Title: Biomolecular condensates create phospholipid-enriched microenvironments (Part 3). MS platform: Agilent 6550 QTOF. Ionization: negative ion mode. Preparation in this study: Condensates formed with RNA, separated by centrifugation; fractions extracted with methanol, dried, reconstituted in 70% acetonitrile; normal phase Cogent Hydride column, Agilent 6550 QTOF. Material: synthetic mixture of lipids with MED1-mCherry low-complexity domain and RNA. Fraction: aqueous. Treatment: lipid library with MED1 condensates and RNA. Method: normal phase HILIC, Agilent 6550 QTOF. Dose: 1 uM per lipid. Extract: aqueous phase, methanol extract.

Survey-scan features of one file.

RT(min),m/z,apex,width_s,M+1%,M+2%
1.55,252.017,1.3e4,15,-,-
1.55,349.141,1.2e4,7,-,-
1.55,202.992,1.1e4,4,-,-
1.55,356.030,1.0e4,9,-,-
1.57,213.077,3.4e4,5,-,-
1.57,130.958,3.2e4,24,-,-
1.57,289.168,2.7e4,6,-,-
1.57,286.997,2.6e4,4,-,-
1.57,428.998,2.4e4,6,-,-
1.57,32.979,2.4e4,4,-,-
1.57,385.020,1.7e4,7,-,-
1.57,320.954,1.7e4,4,-,-
1.57,135.971,1.6e4,18,-,-
1.57,192.990,1.5e4,6,-,-
1.57,441.017,1.4e4,7,-,-
1.57,290.051,1.4e4,4,-,-
1.57,226.992,1.2e4,7,-,-
1.57,333.021,1.2e4,8,-,-
1.57,393.018,1.2e4,5,-,-
1.57,464.103,1.1e4,8,-,-
1.57,447.027,1.1e4,5,-,-
1.57,225.043,1.1e4,6,-,-
1.57,124.990,9.5e3,8,-,-
1.57,487.023,9.4e3,6,-,-
1.59,440.026,3.6e4,6,-,-
1.59,621.129,3.1e4,16,-,-
1.59,465.046,2.7e4,6,-,-
1.59,414.971,2.7e4,6,-,-
1.59,383.018,2.2e4,8,-,-
1.59,171.066,2.1e4,7,-,-
1.59,658.063,1.9e4,14,-,-
1.59,347.011,1.7e4,8,-,-
1.59,439.028,1.7e4,7,-,-
1.59,218.941,1.6e4,7,-,-
1.59,369.004,1.6e4,5,-,-
1.59,273.096,1.5e4,5,-,-
1.59,428.003,1.5e4,4,-,-
1.59,382.914,1.3e4,5,-,-
1.59,424.019,1.3e4,5,-,-
1.59,289.011,1.3e4,7,-,-
